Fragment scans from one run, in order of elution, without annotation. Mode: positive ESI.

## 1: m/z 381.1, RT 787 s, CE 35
Ion m/z = 201.1; 219.1; 218.2; 363.5; 266.1; 172.0
Abund = 100; 98; 36; 8; 3; 2

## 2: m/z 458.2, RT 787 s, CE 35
Ion m/z = 306.4; 297.1; 424.6
Abund = 100; 49; 46

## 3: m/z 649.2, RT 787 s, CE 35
Ion m/z = 649.5; 308.5; 632.0; 325.9; 331.2; 325.0; 354.3; 429.1
Abund = 100; 39; 29; 27; 21; 13; 12; 10

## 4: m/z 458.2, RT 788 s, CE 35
Ion m/z = 295.8; 278.0; 380.3; 440.3
Abund = 100; 33; 13; 10

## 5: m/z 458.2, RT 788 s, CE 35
Ion m/z = 385.1; 440.4
Abund = 100; 48

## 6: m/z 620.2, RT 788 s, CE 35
Ion m/z = 458.0; 325.0; 288.9; 342.9; 271.0; 440.0; 306.9; 324.4; 258.9; 486.4; 278.0; 252.9; 276.6; 223.1
Abund = 100; 67; 24; 13; 8; 7; 7; 6; 4; 3; 2; 2; 2; 1

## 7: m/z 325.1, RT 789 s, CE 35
Ion m/z = 289.9; 289.2; 272.1; 162.9; 308.1; 269.2; 259.9; 163.9; 144.9; 186.1; 254.1; 268.2; 146.0; 270.2
Abund = 100; 19; 18; 13; 12; 12; 10; 8; 7; 6; 5; 5; 4; 4

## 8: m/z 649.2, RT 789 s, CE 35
Ion m/z = 649.5; 545.4; 592.8; 383.7; 302.7; 343.4; 296.2; 385.3; 438.3; 325.2
Abund = 100; 87; 59; 54; 51; 18; 16; 13; 8; 8

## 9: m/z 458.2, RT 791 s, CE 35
Ion m/z = 441.4; 401.2
Abund = 100; 30

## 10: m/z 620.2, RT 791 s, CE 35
Ion m/z = 457.9; 324.9; 288.8; 342.9; 271.0; 440.1; 258.9; 306.9; 276.9; 324.3; 486.9; 253.1; 341.8; 560.8
Abund = 100; 76; 23; 17; 10; 8; 4; 4; 4; 4; 4; 4; 2; 2

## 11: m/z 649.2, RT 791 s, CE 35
Ion m/z = 649.6; 325.3; 506.2; 366.2; 311.2; 383.5; 575.7
Abund = 100; 23; 12; 11; 8; 8; 8

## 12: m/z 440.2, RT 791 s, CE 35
Ion m/z = 422.3; 278.1; 440.1; 394.4; 296.9; 128.1; 403.4; 260.2; 349.8; 302.4; 243.4
Abund = 100; 93; 82; 69; 62; 56; 56; 47; 42; 32; 15

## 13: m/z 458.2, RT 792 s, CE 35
Ion m/z = 442.3; 139.1; 416.5; 189.9
Abund = 100; 57; 40; 37

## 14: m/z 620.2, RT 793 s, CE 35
Ion m/z = 458.1; 324.9; 289.0; 343.0; 271.0; 440.1; 288.2; 306.9; 486.9; 222.9; 342.2; 258.4; 324.0; 253.2
Abund = 100; 64; 23; 14; 7; 6; 6; 6; 5; 4; 4; 4; 3; 3

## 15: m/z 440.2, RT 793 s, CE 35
Ion m/z = 242.1; 241.4; 281.2; 260.0
Abund = 100; 83; 32; 28

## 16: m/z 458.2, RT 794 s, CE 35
Ion m/z = 176.9; 291.4; 326.9; 282.3; 443.4; 301.3; 295.1; 427.3
Abund = 100; 56; 55; 54; 53; 44; 37; 34

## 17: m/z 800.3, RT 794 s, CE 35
Ion m/z = 759.1; 530.1; 518.7; 545.0; 296.2; 279.1; 771.8; 517.3
Abund = 100; 81; 64; 61; 52; 40; 35; 21

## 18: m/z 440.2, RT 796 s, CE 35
Ion m/z = 260.3; 243.4; 380.2; 295.8; 242.4; 216.6; 423.0; 358.1; 271.4; 270.2; 297.4
Abund = 100; 80; 51; 42; 41; 34; 30; 20; 13; 12; 10

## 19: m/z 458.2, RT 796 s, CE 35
Ion m/z = 377.3; 156.8; 335.1; 244.2; 178.1; 319.1; 399.5; 327.4
Abund = 100; 82; 61; 30; 29; 21; 21; 17

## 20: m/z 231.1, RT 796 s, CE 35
Ion m/z = 116.0
Abund = 100

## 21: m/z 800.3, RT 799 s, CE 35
Ion m/z = 800.6; 741.5; 740.4; 547.4; 616.5; 363.5; 684.4
Abund = 100; 37; 30; 24; 13; 11; 7

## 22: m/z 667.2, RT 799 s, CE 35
Ion m/z = 325.0; 650.1; 649.4; 326.1; 288.9; 290.1; 306.6; 259.5; 270.9; 342.1; 486.8; 613.9; 415.4; 609.6
Abund = 100; 63; 56; 48; 46; 34; 33; 15; 15; 14; 12; 12; 11; 10

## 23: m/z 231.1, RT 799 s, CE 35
Ion m/z = 116.0; 213.2
Abund = 100; 2

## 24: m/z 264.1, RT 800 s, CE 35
Ion m/z = 246.1; 200.0; 228.0; 218.1; 173.9; 221.3
Abund = 100; 29; 11; 4; 3; 1

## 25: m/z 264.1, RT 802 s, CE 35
Ion m/z = 246.1; 200.1; 228.1; 218.1; 174.1; 255.8
Abund = 100; 15; 9; 5; 3; 1

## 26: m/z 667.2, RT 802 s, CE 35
Ion m/z = 325.1; 486.5; 649.0; 289.1; 563.9; 326.0; 289.9; 253.0; 487.3; 224.2; 650.0; 342.9; 505.1; 219.1
Abund = 100; 36; 30; 29; 29; 22; 20; 18; 16; 15; 13; 13; 12; 10

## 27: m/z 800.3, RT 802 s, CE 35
Ion m/z = 763.4; 633.8; 569.3
Abund = 100; 66; 40

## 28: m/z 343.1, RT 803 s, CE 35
Ion m/z = 325.1; 281.3; 180.0; 326.0; 270.1; 290.1; 158.9; 282.9; 315.3; 271.2; 235.5; 229.9; 193.0; 180.8
Abund = 100; 37; 31; 28; 20; 18; 16; 15; 12; 11; 10; 7; 5; 5

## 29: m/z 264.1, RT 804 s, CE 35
Ion m/z = 246.1; 228.0; 200.0; 218.1; 173.9
Abund = 100; 17; 10; 2; 1

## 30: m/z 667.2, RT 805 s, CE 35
Ion m/z = 325.0; 325.9; 486.4; 434.3; 487.9; 369.7; 218.1; 271.8; 254.1; 648.9; 504.9; 288.9; 230.0; 242.1
Abund = 100; 36; 30; 25; 17; 13; 10; 10; 8; 7; 7; 6; 5; 4

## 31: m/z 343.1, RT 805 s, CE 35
Ion m/z = 307.5; 130.1; 269.1; 228.3; 290.2; 272.2; 178.2; 181.0; 163.1; 254.3; 149.0; 325.4; 126.8; 327.1
Abund = 100; 76; 50; 48; 46; 43; 34; 34; 27; 27; 26; 24; 22; 20

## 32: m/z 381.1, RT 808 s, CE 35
Ion m/z = 219.0; 200.9; 115.8; 363.2; 116.9; 321.0; 333.2; 243.0
Abund = 100; 95; 8; 7; 4; 3; 1; 1

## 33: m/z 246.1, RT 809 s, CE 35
Ion m/z = 174.0; 228.0; 209.9
Abund = 100; 25; 3

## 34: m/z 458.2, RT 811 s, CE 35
Ion m/z = 278.1; 440.5; 296.3; 133.8; 404.2; 271.0; 276.8; 289.3
Abund = 100; 83; 69; 24; 21; 18; 17; 14

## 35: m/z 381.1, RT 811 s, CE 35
Ion m/z = 219.0; 201.0; 218.3; 362.4; 116.0; 316.9; 352.3; 255.4
Abund = 100; 96; 81; 8; 7; 6; 3; 2

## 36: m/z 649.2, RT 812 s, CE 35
Ion m/z = 325.0; 613.4; 486.3; 307.1; 487.1; 517.4; 397.1; 369.6; 309.3; 533.9; 288.9; 366.6; 411.7; 415.2
Abund = 100; 27; 26; 18; 18; 14; 13; 12; 11; 11; 10; 7; 6; 4

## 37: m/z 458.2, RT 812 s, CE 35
Ion m/z = 441.1; 440.1; 399.0; 297.2; 279.0; 400.3; 413.7; 330.2; 205.1; 415.3; 212.1; 404.2; 324.4; 343.4
Abund = 100; 66; 65; 47; 41; 41; 38; 36; 31; 31; 26; 25; 24; 22

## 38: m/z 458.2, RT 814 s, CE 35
Ion m/z = 440.1; 288.7; 296.2; 431.4; 204.1
Abund = 100; 68; 58; 45; 25

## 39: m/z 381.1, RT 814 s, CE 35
Ion m/z = 201.0; 219.0; 218.2; 362.3; 115.9; 337.1; 297.2; 363.0; 333.2; 325.6; 118.3
Abund = 100; 73; 31; 5; 5; 4; 3; 3; 1; 1; 1

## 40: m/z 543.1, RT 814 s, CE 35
Ion m/z = 381.1; 363.1; 370.9
Abund = 100; 36; 1

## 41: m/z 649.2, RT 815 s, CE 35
Ion m/z = 325.0; 477.9; 630.1; 449.8; 307.0; 594.7; 612.5; 487.1; 342.9; 513.5; 396.9; 322.4
Abund = 100; 31; 31; 14; 14; 14; 12; 11; 10; 9; 7; 3

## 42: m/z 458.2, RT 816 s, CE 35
Ion m/z = 440.2; 422.2; 295.9; 325.3; 203.9; 289.0; 404.2; 133.9; 185.6
Abund = 100; 28; 26; 24; 22; 17; 12; 7; 4

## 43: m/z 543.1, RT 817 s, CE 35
Ion m/z = 381.1; 363.0; 370.8
Abund = 100; 32; 3

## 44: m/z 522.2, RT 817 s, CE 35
Ion m/z = 324.9; 342.9; 504.2; 270.3; 298.5; 486.5; 289.0; 271.2; 401.2; 243.3; 462.2; 269.0; 306.1; 288.1
Abund = 100; 29; 24; 24; 19; 10; 10; 10; 7; 6; 6; 5; 5; 5

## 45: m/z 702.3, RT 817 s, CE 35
Ion m/z = 540.2; 522.2; 531.5; 480.1; 335.1; 438.3; 509.5; 539.3; 347.4; 684.6; 306.0; 378.4; 612.3; 558.2
Abund = 100; 91; 36; 31; 24; 24; 19; 17; 14; 13; 13; 12; 10; 8

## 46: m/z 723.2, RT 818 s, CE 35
Ion m/z = 704.9; 286.9; 633.4; 219.1; 542.1; 704.2; 500.9; 662.9; 218.2; 551.4; 427.0; 500.2; 439.1; 706.2
Abund = 100; 97; 96; 86; 84; 81; 72; 70; 57; 52; 48; 42; 42; 37

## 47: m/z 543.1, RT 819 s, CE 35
Ion m/z = 381.1; 363.1; 371.2; 370.3
Abund = 100; 31; 4; 1

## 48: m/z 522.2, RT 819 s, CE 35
Ion m/z = 324.8; 504.3; 342.3; 343.2; 486.7; 269.3; 297.0; 298.3; 361.3; 270.0; 163.0; 205.2; 505.0; 307.2
Abund = 100; 33; 27; 26; 16; 9; 9; 7; 6; 6; 6; 6; 5; 5

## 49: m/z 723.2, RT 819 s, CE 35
Ion m/z = 441.0; 560.0; 313.1; 218.1; 663.1; 704.5; 500.9; 229.0; 399.1; 644.9; 258.9; 248.0; 561.0; 276.9
Abund = 100; 67; 50; 43; 39; 34; 30; 22; 21; 17; 16; 16; 15; 14

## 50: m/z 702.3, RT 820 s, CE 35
Ion m/z = 539.9; 522.1; 456.0; 530.3; 509.9; 438.2; 504.4; 420.2; 587.1; 372.5; 269.2; 378.3; 215.0; 377.2
Abund = 100; 89; 61; 49; 44; 42; 40; 38; 26; 26; 24; 22; 21; 21

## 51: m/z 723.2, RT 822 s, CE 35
Ion m/z = 500.8; 722.9; 663.1; 218.1; 551.3; 560.2; 675.4; 534.2; 704.4; 687.1; 236.2; 561.2; 530.2; 469.9
Abund = 100; 95; 30; 26; 26; 26; 25; 24; 24; 22; 20; 20; 17; 16

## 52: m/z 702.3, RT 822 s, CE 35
Ion m/z = 539.9; 522.2; 510.3; 554.5; 524.3; 474.1; 420.3; 573.2; 301.1; 476.4; 288.0; 643.7; 378.1; 377.2
Abund = 100; 43; 34; 33; 31; 31; 26; 26; 20; 16; 13; 13; 12; 11

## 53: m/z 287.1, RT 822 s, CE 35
Ion m/z = 186.0; 197.1; 168.0; 269.1; 241.1; 223.1; 169.1; 124.0
Abund = 100; 17; 14; 7; 7; 4; 4; 1

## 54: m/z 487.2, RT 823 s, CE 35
Ion m/z = 315.5; 172.9; 369.5; 324.9; 429.4; 340.9; 324.3; 412.9
Abund = 100; 47; 43; 18; 15; 9; 8; 6

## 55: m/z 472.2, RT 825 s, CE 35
Ion m/z = 245.1; 358.1; 454.4; 366.3; 146.9; 455.6; 360.1; 212.1; 384.2
Abund = 100; 34; 24; 20; 18; 9; 8; 8; 7

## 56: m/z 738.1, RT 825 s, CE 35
Ion m/z = 395.1; 574.8; 396.1; 515.2; 557.0; 575.7; 456.2; 275.9; 558.1; 263.3; 648.3; 334.7; 607.8; 305.0
Abund = 100; 43; 38; 31; 29; 28; 27; 19; 14; 13; 11; 10; 9; 9

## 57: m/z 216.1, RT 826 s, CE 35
Ion m/z = 198.0; 126.0
Abund = 100; 27

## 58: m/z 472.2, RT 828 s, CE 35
Ion m/z = 245.2; 454.3; 341.0; 358.2; 394.9; 297.8; 298.7; 210.8; 427.9; 430.6
Abund = 100; 54; 41; 28; 19; 9; 8; 6; 5; 4

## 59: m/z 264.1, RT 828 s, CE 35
Ion m/z = 246.1; 228.0; 218.1; 138.0; 200.0; 235.9; 204.2; 195.0; 216.2; 190.1; 222.0; 234.2; 183.1; 192.1
Abund = 100; 31; 20; 15; 15; 13; 11; 11; 7; 6; 6; 6; 5; 5

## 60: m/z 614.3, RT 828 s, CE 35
Ion m/z = 443.2; 452.1; 434.2; 272.0; 362.1; 308.7; 332.1; 494.1; 392.0; 386.2; 471.5; 433.2; 280.2; 208.1
Abund = 100; 63; 54; 53; 13; 9; 7; 6; 4; 4; 3; 3; 3; 3

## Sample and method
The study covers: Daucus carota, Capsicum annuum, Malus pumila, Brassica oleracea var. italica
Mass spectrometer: LTQ-FT (Thermo Fisher Scientific)
Run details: organism: Citrus unshiu; tissue: peeled fruit; isolate: KDRI2022_SE62_KP010
Dataset: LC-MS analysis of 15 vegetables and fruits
